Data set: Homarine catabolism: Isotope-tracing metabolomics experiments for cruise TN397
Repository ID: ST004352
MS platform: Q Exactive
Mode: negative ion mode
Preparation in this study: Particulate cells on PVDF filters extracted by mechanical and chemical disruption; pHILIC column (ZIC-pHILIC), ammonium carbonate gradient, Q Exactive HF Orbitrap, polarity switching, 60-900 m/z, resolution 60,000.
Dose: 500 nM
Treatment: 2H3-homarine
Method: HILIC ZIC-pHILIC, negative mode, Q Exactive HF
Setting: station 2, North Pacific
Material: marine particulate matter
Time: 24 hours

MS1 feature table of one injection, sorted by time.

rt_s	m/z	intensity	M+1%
5	96.9763	3.7e5	-
5	129.0183	7.4e4	-
6	110.0236	4.9e5	-
6	121.0509	4.9e5	-
6	130.0401	4.9e5	-
6	133.0509	4.8e5	-
6	127.0502	4.7e5	-
6	139.0503	4.5e5	-
6	157.0512	4.2e5	-
6	146.0351	4.1e5	-
6	162.0665	4.0e5	-
6	133.0398	4.0e5	-
6	84.0192	3.9e5	-
6	112.9982	3.9e5	-
6	101.0345	3.8e5	-
6	126.0298	3.8e5	-
6	116.0243	3.7e5	-
6	67.0289	3.6e5	-
6	112.0393	3.6e5	-
6	89.0134	3.5e5	-
6	88.0029	3.5e5	-
6	87.0188	3.5e5	-
6	98.0348	3.5e5	-
6	101.0233	3.5e5	-
6	112.0029	3.4e5	-
6	159.0669	3.4e5	-
6	96.0556	3.4e5	-
6	173.0461	3.4e5	-
6	115.0138	3.3e5	-
6	138.0663	3.2e5	-
6	129.0296	3.1e5	-
6	128.0343	2.8e5	-
6	187.0620	2.7e5	-
6	177.0776	2.6e5	-
6	189.0776	2.5e5	-
6	135.0302	2.4e5	-
6	135.0553	2.3e5	-
6	137.0459	2.3e5	-
6	116.0342	1.9e5	-
6	108.0556	1.9e5	-
6	202.0730	1.8e5	-
6	104.0243	1.8e5	-
6	79.0290	1.8e5	-
6	94.0399	1.6e5	-
6	115.0502	1.4e5	-
6	201.0777	1.3e5	-
6	188.0572	1.1e5	-
6	216.0889	1.1e5	-
6	174.0667	1.1e5	-
6	88.9869	1.1e5	-
6	112.0143	1.1e5	-
6	151.0617	1.1e5	-
6	164.0822	1.0e5	-
6	108.0443	9.3e4	-
6	160.0620	9.0e4	-
6	112.0505	8.7e4	-
6	103.0138	7.8e4	-
6	93.0195	6.4e4	-
7	160.0508	4.8e5	-
7	61.0092	1.3e5	-
7	61.0267	1.1e5	-
7	115.0291	1.0e5	-
7	142.0500	9.7e4	-
7	117.0447	6.3e4	-
9	124.0870	1.1e5	-
9	194.9270	7.7e4	-
9	98.9548	3.0e5	-
9	61.0174	2.6e5	-
9	146.9650	8.8e4	-
9	216.9092	5.9e4	-
11	118.9410	1.6e5	-
11	100.9845	1.5e5	-
11	119.0352	5.3e4	-
12	181.9371	5.5e4	-
13	112.9982	1.5e5	-
13	61.0359	9.9e4	-
13	248.7665	5.7e4	-
13	157.0113	5.5e4	-
13	169.0511	5.3e4	-
13	144.9745	3.9e4	-
14	61.0174	3.2e5	-
14	186.0779	1.9e5	-
14	61.0267	8.7e4	-
14	142.0401	6.5e4	-
14	151.0392	6.1e4	-
14	300.9795	4.5e4	-
15	183.0670	8.2e4	-
15	228.0884	4.5e4	-
15	176.0571	4.4e4	-
16	68.0242	6.4e4	-
17	122.0349	4.3e5	-
17	171.0669	3.2e5	-
17	147.0667	3.1e5	-
17	144.0558	2.2e5	-
17	173.0825	1.7e5	-
17	202.0731	1.2e5	-
17	198.0782	1.2e5	-
17	161.0825	1.2e5	-
17	184.0622	9.3e4	-
17	210.0781	9.2e4	-
17	76.0028	8.9e4	-
17	203.0934	8.8e4	-
17	143.0352	7.8e4	-
17	185.0824	7.5e4	-
17	121.0590	7.4e4	-
17	134.0588	7.2e4	-
17	199.0735	6.6e4	-
17	158.0715	6.3e4	-
17	93.0447	6.0e4	-
17	94.0035	4.7e4	-
17	237.0893	4.7e4	-
17	137.0710	4.5e4	-
17	211.0734	4.5e4	-
17	137.0540	4.5e4	-
18	200.0938	8.9e4	-
18	238.1277	7.0e4	-
18	122.0713	6.0e4	-
18	225.0890	5.9e4	-
18	206.0464	4.3e4	-
19	171.1383	5.2e4	-
20	123.0666	1.2e5	-
20	114.9350	9.1e4	-
20	148.0620	9.0e4	-
20	164.0458	7.0e4	-
21	176.0823	5.6e4	-
21	212.1318	4.4e4	-
23	308.0482	7.6e4	-
23	293.1764	5.8e4	-
23	117.9276	4.1e4	-
24	139.9372	5.5e4	-
26	214.0807	1.0e5	-
27	61.0045	8.9e4	-
28	84.0272	4.8e4	-
28	146.0543	4.3e4	-
28	117.0448	4.3e4	-
29	257.9393	5.1e4	-
31	98.9657	4.8e5	-
32	156.0558	6.8e4	-
32	112.0505	4.5e4	-
32	155.0354	3.8e4	-
33	191.0932	4.5e4	-
33	113.0233	4.1e4	-
34	61.0271	9.1e4	-
35	114.9352	9.4e4	-
35	248.7662	6.7e4	-
35	249.1772	6.1e4	-
36	300.9796	4.3e4	-
36	249.1835	4.2e4	-
37	222.9697	3.8e4	-
38	203.0933	6.6e4	-
38	115.0291	5.8e4	-
39	61.0367	6.6e4	-
39	221.1544	4.5e4	-
40	61.0269	9.4e4	-
40	146.0463	4.4e4	-
41	110.0713	5.4e4	-
41	187.0733	4.4e4	-
41	227.0345	3.9e4	-
42	99.0552	4.2e4	-
43	61.2216	4.8e4	-
43	117.0546	4.2e4	-
45	157.0114	4.3e4	-
46	115.0138	5.1e4	-
48	144.9745	3.9e4	-
49	61.0018	1.7e5	-
51	227.2017	4.2e4	-
51	132.0194	4.0e4	-
51	249.1785	4.7e4	-
52	82.0287	4.9e5	-
52	84.0443	8.0e4	-
53	98.9657	3.9e5	-
53	93.0447	7.1e4	-
53	112.0142	5.9e4	-
53	150.0300	5.4e4	-
54	174.0666	8.5e4	-
54	201.0779	8.4e4	-
54	115.0291	8.0e4	-
54	199.0734	7.2e4	-
54	143.0353	7.1e4	-
54	170.9962	6.7e4	-
54	171.1383	5.6e4	-
55	213.0889	1.2e5	-
55	239.1400	9.1e4	-
56	96.0556	2.9e5	-
56	186.0779	2.9e5	-
56	76.9868	2.7e5	-
56	108.0556	2.6e5	-
56	144.0558	2.1e5	-
56	187.0620	1.2e5	-
56	183.0670	9.6e4	-
56	119.0353	7.5e4	-
56	210.0783	7.1e4	-
56	156.0559	7.1e4	-
56	211.0734	5.6e4	-
56	99.0553	4.6e4	-
57	118.0400	4.8e5	-
57	134.0350	4.2e5	-
57	171.0669	4.0e5	-
57	157.0512	3.9e5	-
57	90.0087	3.8e5	-
57	159.0668	3.7e5	13
57	150.0664	3.6e5	-
57	147.0668	3.5e5	-
57	69.0082	3.3e5	-
57	93.0083	3.2e5	-
57	135.0667	2.7e5	-
57	175.0619	2.6e5	-
57	172.0622	2.4e5	-
57	173.0826	2.2e5	-
57	189.0776	2.1e5	-
57	162.0777	2.1e5	-
57	116.0243	2.1e5	-
57	160.0620	1.9e5	-
57	161.0460	1.8e5	-
57	119.0604	1.8e5	-
57	174.0778	1.7e5	-
57	94.0399	1.6e5	-
57	148.0620	1.6e5	-
57	161.0825	1.6e5	-
57	107.0370	1.6e5	-
57	158.0464	1.4e5	-
57	133.0398	1.3e5	-
57	76.0028	1.3e5	-
57	200.0937	1.2e5	-
57	152.0458	1.2e5	-
57	173.0461	1.2e5	-
57	165.0774	1.2e5	-
57	191.0932	1.1e5	-
57	216.0889	1.1e5	-
57	188.0934	1.0e5	-
57	117.0197	1.0e5	-
57	146.0351	1.0e5	-
57	94.0035	1.0e5	-
57	112.0506	9.1e4	-
57	147.0303	8.1e4	-
57	187.0732	7.7e4	-
57	176.0824	7.6e4	-
57	196.0625	6.3e4	-
57	179.0567	6.3e4	-
57	134.0463	6.1e4	-
57	155.0354	5.9e4	-
57	139.0504	5.8e4	-
57	228.0697	5.3e4	-
57	178.0727	5.2e4	-
57	191.0569	4.2e4	-
58	115.0754	2.1e5	-
58	222.9697	4.4e4	-
59	61.0039	6.2e4	-
59	129.0297	4.4e4	-
61	61.0368	9.4e4	-
61	164.0822	8.3e4	-
61	169.0513	7.6e4	-
61	146.0544	7.2e4	-
61	157.0114	5.4e4	-
61	311.1690	4.8e4	-
61	227.0230	4.6e4	-
62	98.9657	3.5e5	-
62	473.2832	4.1e4	-
63	249.9702	2.0e5	-
63	210.0592	1.7e5	-
63	213.0735	1.2e5	-
63	117.0447	5.3e4	-
63	238.1277	4.1e4	-
63	214.0807	9.6e4	-
63	97.9584	7.7e4	-
64	239.1130	5.1e4	-
67	61.0175	3.3e5	-
70	114.9352	8.7e4	-
71	61.0271	1.1e5	-
71	426.9679	7.9e4	-
71	311.1688	5.3e4	-
71	115.0029	4.8e4	-
72	98.9657	3.3e5	-
73	215.0095	4.7e4	-
74	107.0240	4.3e5	-
74	65.9974	4.1e5	-
74	138.0664	3.7e5	-
74	108.0192	3.7e5	-
74	111.0189	3.6e5	-
74	149.0461	2.8e5	-
74	84.0192	2.7e5	-
74	125.0347	2.6e5	-
74	87.0076	2.5e5	-
74	134.0714	2.2e5	-
74	98.0348	2.2e5	-
74	148.0621	2.2e5	-
74	140.0456	2.1e5	-
74	123.0666	1.8e5	-
74	94.0035	1.8e5	-
74	104.0243	1.7e5	-
74	137.0347	1.7e5	-
74	112.0506	1.7e5	-
74	135.0303	1.6e5	-
74	137.0460	1.5e5	-
74	80.0242	1.4e5	-
74	202.0730	1.3e5	-
74	152.0458	1.3e5	-
74	112.0394	1.2e5	-
74	96.0080	1.1e5	-
74	101.0345	1.1e5	-
74	343.2283	1.1e5	-
74	120.0193	1.0e5	-
74	151.0617	1.0e5	-
74	93.0196	9.6e4	-
74	115.0502	9.4e4	-
74	139.0504	9.2e4	-
74	128.0344	8.7e4	-
74	365.0605	8.5e4	-
74	112.0142	7.9e4	-
74	188.0573	7.8e4	-
74	265.1484	7.8e4	-
74	123.0190	7.5e4	-
74	178.0616	7.4e4	-
74	187.0732	7.0e4	-
74	165.0407	7.0e4	-
74	96.0444	6.5e4	-
74	201.0693	6.4e4	-
74	100.0029	6.2e4	-
75	351.0454	1.7e5	-
75	401.0278	7.6e4	-
75	417.0231	5.6e4	-
76	214.0804	9.3e4	-
76	169.0513	5.0e4	-
76	142.0402	4.6e4	-
77	273.1863	5.0e5	17
77	317.2125	2.5e5	-
77	251.2018	2.4e5	-
77	301.0484	1.9e5	-
77	315.0643	1.6e5	-
77	249.1859	1.5e5	-
77	325.2024	1.2e5	-
77	287.0327	1.2e5	-
77	239.1288	1.0e5	-
77	337.0154	5.5e4	-
77	196.0624	3.9e4	-
78	293.1762	4.6e5	26
78	227.2016	4.3e5	16
78	225.1859	4.0e5	13
78	275.2019	2.6e5	22
78	359.2231	2.2e5	27
78	269.2126	1.9e5	-
78	223.1702	1.5e5	-
78	108.0386	1.2e5	-
78	213.1859	1.1e5	-
78	248.0801	9.1e4	-
78	204.0886	9.0e4	-
78	176.0824	7.7e4	-
78	203.0934	7.6e4	-
78	241.1446	6.8e4	-
78	80.0106	6.0e4	-
78	278.1766	5.7e4	-
78	253.2173	4.6e4	-
78	315.1970	4.3e4	-
79	291.1969	4.1e5	24
79	237.0357	2.0e5	-
79	323.2231	1.8e5	-
79	221.1545	1.8e5	-
79	273.0030	1.3e5	-
79	309.1712	1.2e5	-
79	79.0290	1.0e5	-
79	353.0105	8.5e4	-
79	197.1543	8.2e4	-
79	287.1656	7.4e4	-
79	297.1709	7.4e4	-
79	293.2125	6.7e4	-
79	265.1812	6.6e4	-
79	195.1386	6.6e4	-
79	227.1652	6.1e4	-
79	210.0784	5.3e4	-
79	193.0728	5.0e4	-
79	137.0711	3.8e4	-
80	305.1761	1.5e5	-
80	337.2389	1.5e5	-
80	215.1651	9.8e4	-
80	267.1968	9.4e4	-
80	313.1815	8.8e4	-
80	318.2160	7.5e4	-
80	335.2234	7.0e4	-
80	251.0515	6.0e4	-
80	375.2180	5.6e4	-
80	205.1232	5.5e4	-
80	277.1446	4.6e4	-
81	185.1542	2.6e5	-
81	263.1656	1.6e5	-
81	61.0036	8.3e4	-
81	355.2495	7.6e4	-
81	241.1810	7.0e4	-
81	124.0043	4.1e4	-
82	333.2075	2.9e5	25
82	179.0707	1.4e5	-
82	203.0134	8.4e4	-
82	331.1920	7.3e4	-
82	249.1499	7.1e4	-
82	194.0431	4.5e4	-
83	118.9915	1.6e5	-
83	307.1919	1.1e5	-
83	117.0190	1.0e5	-
83	401.0881	8.5e4	-
83	122.0714	8.4e4	-
83	243.1966	7.4e4	-
